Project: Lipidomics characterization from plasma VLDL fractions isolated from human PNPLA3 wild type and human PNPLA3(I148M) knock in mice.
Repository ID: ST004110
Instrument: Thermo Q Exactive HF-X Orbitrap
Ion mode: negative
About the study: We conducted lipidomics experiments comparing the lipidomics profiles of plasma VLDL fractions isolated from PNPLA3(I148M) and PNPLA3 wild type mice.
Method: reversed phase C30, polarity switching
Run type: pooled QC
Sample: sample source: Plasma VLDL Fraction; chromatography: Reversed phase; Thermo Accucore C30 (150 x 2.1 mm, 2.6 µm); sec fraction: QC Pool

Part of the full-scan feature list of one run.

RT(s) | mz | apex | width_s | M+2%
1320 | 401.326 | 1.4e5 | 10 | -
1320 | 294.098 | 1.3e5 | 7 | -
1320 | 301.526 | 1.2e5 | 24 | -
1320 | 208.049 | 1.2e5 | 6 | -
1320 | 213.099 | 1.1e5 | 14 | -
1320 | 507.877 | 1.0e5 | 6 | -
1320 | 293.103 | 1.0e5 | 6 | -
1321 | 224.868 | 2.7e5 | 16 | -
1321 | 249.213 | 1.8e5 | 7 | -
1321 | 902.939 | 1.5e5 | 9 | -
1321 | 957.998 | 1.4e5 | 14 | -
1321 | 239.129 | 1.4e5 | 31 | -
1321 | 342.054 | 1.4e5 | 10 | -
1321 | 373.295 | 1.1e5 | 7 | -
1322 | 249.118 | 1.4e5 | 62 | -
1322 | 850.832 | 1.4e5 | 13 | -
1322 | 744.600 | 1.4e5 | 12 | -
1322 | 508.869 | 1.1e5 | 18 | -
1322 | 460.892 | 9.4e4 | 9 | -
1323 | 584.841 | 1.3e5 | 11 | -
1323 | 511.437 | 1.2e5 | 9 | -
1324 | 532.932 | 1.3e5 | 20 | -
1324 | 269.140 | 1.1e5 | 7 | -
1325 | 514.922 | 1.9e5 | 19 | -
1325 | 558.503 | 1.4e5 | 15 | -
1326 | 588.836 | 1.7e5 | 20 | -
1326 | 653.638 | 1.2e5 | 11 | -
1326 | 345.264 | 1.1e5 | 7 | -
1326 | 691.620 | 1.1e5 | 10 | -
1327 | 627.583 | 1.7e5 | 18 | -
1327 | 610.567 | 1.6e5 | 10 | -
1327 | 1366.980 | 1.3e5 | 7 | -
1327 | 536.865 | 3.0e5 | 36 | -
1327 | 930.970 | 1.8e5 | 13 | -
1327 | 805.802 | 1.2e5 | 9 | -
1328 | 814.603 | 2.7e5 | 43 | -
1328 | 224.870 | 2.4e5 | 11 | -
1328 | 494.853 | 1.6e5 | 14 | -
1328 | 530.471 | 1.2e5 | 13 | -
1328 | 801.846 | 1.0e5 | 11 | -
